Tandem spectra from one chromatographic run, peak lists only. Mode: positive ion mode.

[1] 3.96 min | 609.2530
107.0870 36
139.0394 34
147.0459 64
153.0214 72
177.0540 66
177.1555 42
303.0512 296
315.1296 35
367.1183 34
385.1368 62
412.1458 93
416.1538 43
417.1613 39
426.1171 35
527.2195 35
561.2153 41
591.2387 40
609.2499 999

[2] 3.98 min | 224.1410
58.0647 39
77.0395 25
79.0550 88
91.0549 38
93.0707 297
94.0700 34
97.9692 90
101.9502 125
103.0573 25
121.0661 341
122.0656 24
128.9633 27
141.9383 30
141.9614 78
142.9799 22
165.0546 999
166.0577 77
167.0747 26

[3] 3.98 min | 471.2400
139.0384 42
191.1054 18
284.1290 19
304.0073 25
315.1703 18
316.0027 24
319.0731 19
333.0793 999
334.0800 112
335.0945 446
336.0959 61

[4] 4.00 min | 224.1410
58.0654 45
79.0544 57
93.0703 261
94.0705 42
97.9686 132
99.9690 21
101.9501 150
113.9638 27
119.0482 52
121.0651 247
122.0708 27
138.9698 50
141.9597 56
142.9773 30
165.0552 999
166.0586 127
167.0654 25
182.9638 24

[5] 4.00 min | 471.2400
112.0732 88
139.0401 231
151.0426 94
153.0172 92
227.1240 98
251.1830 115
262.1065 72
276.0084 74
301.0717 75
304.0072 113
317.0042 97
329.0740 83
331.1819 86
333.0796 999
335.0953 377
411.1631 78
429.1227 121
447.1366 76

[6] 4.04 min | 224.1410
58.0638 31
60.0797 26
79.0545 69
91.0557 20
93.0705 278
94.0729 25
97.9688 131
101.9495 156
119.0497 26
121.0657 247
122.0688 31
138.9768 37
141.9374 20
141.9588 100
165.0550 999
166.0597 142
179.1288 25
182.9609 24

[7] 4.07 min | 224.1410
58.0666 45
79.0548 82
93.0700 296
94.0725 23
97.9710 98
98.9724 19
101.9491 100
119.0513 33
121.0657 330
122.0697 27
133.0275 19
137.9646 43
141.9588 65
142.9759 32
165.0552 999
166.0603 129
182.9637 17
186.9688 21

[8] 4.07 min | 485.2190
139.0405 136
147.0447 130
158.9963 73
165.0921 136
235.1667 179
237.1439 77
271.0823 96
291.0377 102
305.8608 73
317.0844 999
319.0821 98
349.1166 79
355.1440 97
381.2838 94
407.3413 74
445.1039 90
445.1807 183
469.1852 89

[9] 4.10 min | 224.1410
58.0657 15
60.0817 23
79.0545 88
91.0547 16
93.0698 314
97.9698 119
101.9506 179
119.0505 29
121.0645 252
122.0666 48
138.9728 15
141.9361 20
141.9588 70
142.9763 33
165.0551 999
166.0581 111
167.0632 25
182.9636 31

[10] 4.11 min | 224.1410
58.0650 46
60.0807 26
79.0540 84
93.0706 296
94.0757 17
97.9697 75
101.9507 135
107.0888 20
113.9638 20
119.0496 29
121.0656 277
122.0714 48
137.9660 29
141.9376 17
141.9594 73
165.0554 999
166.0599 105
182.9647 19

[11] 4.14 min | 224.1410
58.0665 33
77.0388 31
79.0546 101
91.0563 23
93.0713 334
94.0729 28
97.9683 105
101.9510 132
119.0495 38
121.0661 319
138.9679 20
141.9590 32
142.9389 18
142.9776 29
154.9668 20
165.0558 999
166.0574 117
167.0686 28

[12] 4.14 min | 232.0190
121.1024 169
131.0918 149
134.8966 140
138.0657 230
147.0816 120
150.9065 117
150.9497 190
152.9039 705
173.0556 241
173.1052 141
175.0396 151
175.9198 951
177.0540 145
191.1311 175
193.9310 999
195.0893 786
205.0903 124
215.1761 119

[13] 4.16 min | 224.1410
58.0661 32
60.0807 32
79.0544 90
93.0704 280
97.9694 100
101.9499 156
119.0485 29
121.0650 314
122.0689 30
138.9704 25
139.0395 22
141.9378 30
141.9608 64
149.0983 27
155.0348 22
165.0555 999
166.0586 94
167.0752 24

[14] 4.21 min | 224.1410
58.0649 43
79.0551 45
93.0706 296
94.0742 38
97.9692 187
99.9709 23
100.1124 21
101.9502 183
121.0654 272
122.0704 20
137.9638 33
139.9763 20
141.9589 70
142.9770 46
146.0397 30
165.0551 999
166.0587 111
182.9596 31

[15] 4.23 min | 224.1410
58.0664 32
60.0802 36
79.0550 92
91.0526 49
93.0705 307
94.0732 28
97.1046 31
97.9694 84
101.9509 207
119.0489 48
121.0645 258
122.0680 52
125.0965 35
141.9582 75
142.9757 50
165.0548 999
166.0588 105
171.1018 71

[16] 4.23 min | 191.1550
71.9519 45
105.0701 36
107.0869 34
109.1015 58
110.0726 87
110.9540 33
111.9689 19
119.0854 27
121.1013 38
131.0861 32
135.0461 146
135.0825 69
136.0476 17
138.0672 999
163.0730 17
165.0674 16
173.1333 55
174.1342 19

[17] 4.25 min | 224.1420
60.0815 27
79.0545 91
91.0559 26
93.0704 334
97.9686 123
99.9684 25
101.9504 216
107.0864 24
119.0513 25
121.0661 284
135.1169 45
142.9753 45
151.1388 29
163.1134 29
165.0556 999
166.0592 98
167.0637 40
182.9594 22

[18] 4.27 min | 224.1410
60.0815 34
72.0454 25
79.0543 57
91.0537 41
93.0703 346
94.0733 37
97.9692 112
101.9502 184
119.0501 36
121.0652 308
137.9667 32
138.9728 28
141.9573 26
163.1146 27
165.0551 999
166.0571 89
167.0631 40
167.0750 30

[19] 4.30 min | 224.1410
60.0805 31
79.0547 74
93.0705 236
97.9690 60
101.9511 201
119.0527 24
120.0566 34
121.0649 277
122.0677 22
137.9621 28
141.9370 29
141.9633 22
165.0553 999
166.0536 33
166.0659 60
167.0691 23
173.1041 20
182.9643 22

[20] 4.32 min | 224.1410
58.0649 32
79.0545 39
91.0544 23
93.0712 298
97.9692 116
98.9674 25
99.9699 21
101.9508 140
121.0656 280
122.0670 27
137.9627 25
138.9696 50
141.9390 31
141.9602 63
142.9799 24
165.0558 999
166.0583 67
183.1388 27

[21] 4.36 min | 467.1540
131.0499 652
132.0539 77
163.0396 999
164.0449 85
181.0499 16
287.0912 164
288.0940 29
299.0874 10
317.1051 13
319.0820 447
320.0865 74
321.0887 10

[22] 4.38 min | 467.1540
95.0469 18
95.0852 23
117.9721 14
123.0454 17
131.0506 819
132.0517 66
149.0566 16
163.0395 999
164.0435 102
165.0541 16
269.2181 19
275.2071 16
287.0921 184
288.0930 30
289.0706 15
319.0827 495
320.0846 68
393.0680 19

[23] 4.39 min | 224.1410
58.0653 31
60.0813 30
79.0547 83
91.0551 36
93.0704 378
94.0732 19
97.9695 122
101.9501 173
119.0503 42
121.0658 291
122.0703 30
138.9745 19
141.9337 19
141.9620 56
142.9751 32
165.0555 999
166.0575 79
182.9612 20

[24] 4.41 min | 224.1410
58.0646 33
79.0548 96
91.0584 38
93.0702 304
94.0749 30
97.9695 101
101.9506 235
109.1004 23
119.0495 62
120.0518 27
121.0653 279
122.0694 39
137.9619 35
137.9701 32
141.9577 44
165.0552 999
166.0612 90
167.0669 21

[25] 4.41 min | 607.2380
139.0410 411
147.0506 394
153.0184 330
177.0555 428
184.0735 576
219.1417 373
289.0584 330
301.1056 750
303.0539 542
303.1633 394
410.1400 999
427.1476 316
458.1364 444
476.2733 864
479.2288 394
493.2094 339
533.9168 330
577.2100 580

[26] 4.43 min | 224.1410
58.0647 35
60.0803 34
79.0544 71
91.0551 27
93.0700 304
94.0737 28
97.9699 88
101.9500 185
101.9598 30
119.0497 31
121.0649 266
137.9619 25
141.9591 73
142.9816 22
165.0550 999
166.0578 85
167.0695 25
169.1385 30

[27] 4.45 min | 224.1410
58.0646 25
60.0810 17
79.0529 73
91.0558 43
93.0705 335
94.0740 33
97.9681 95
101.9512 179
119.0495 56
121.0662 237
125.0968 20
137.9650 43
141.9379 51
141.9584 106
142.9786 25
165.0550 999
166.0602 136
167.0651 25

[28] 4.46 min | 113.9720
58.0646 999
72.9363 843
77.0373 325
89.0363 434
92.0003 301
98.0600 228
98.9955 229
99.9417 446

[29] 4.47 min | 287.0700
69.9791 175
81.0698 496
107.0850 236
123.0440 373
139.0385 999
147.0475 180
161.0562 266
163.0352 218
163.0531 205
165.0541 221
167.0415 329
167.1063 559
188.0770 167
207.0100 198
225.0869 232
229.1377 270
249.0469 595
249.0593 218

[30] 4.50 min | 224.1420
58.0643 28
79.0554 63
91.0536 45
93.0702 297
94.0733 47
97.9694 56
101.9513 187
101.9641 24
119.0507 60
121.0656 339
137.9638 44
138.9728 30
141.9375 25
141.9587 62
142.9760 37
165.0551 999
166.0594 134
182.9678 26

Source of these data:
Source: Camellia sinensis
Material: green tea
Data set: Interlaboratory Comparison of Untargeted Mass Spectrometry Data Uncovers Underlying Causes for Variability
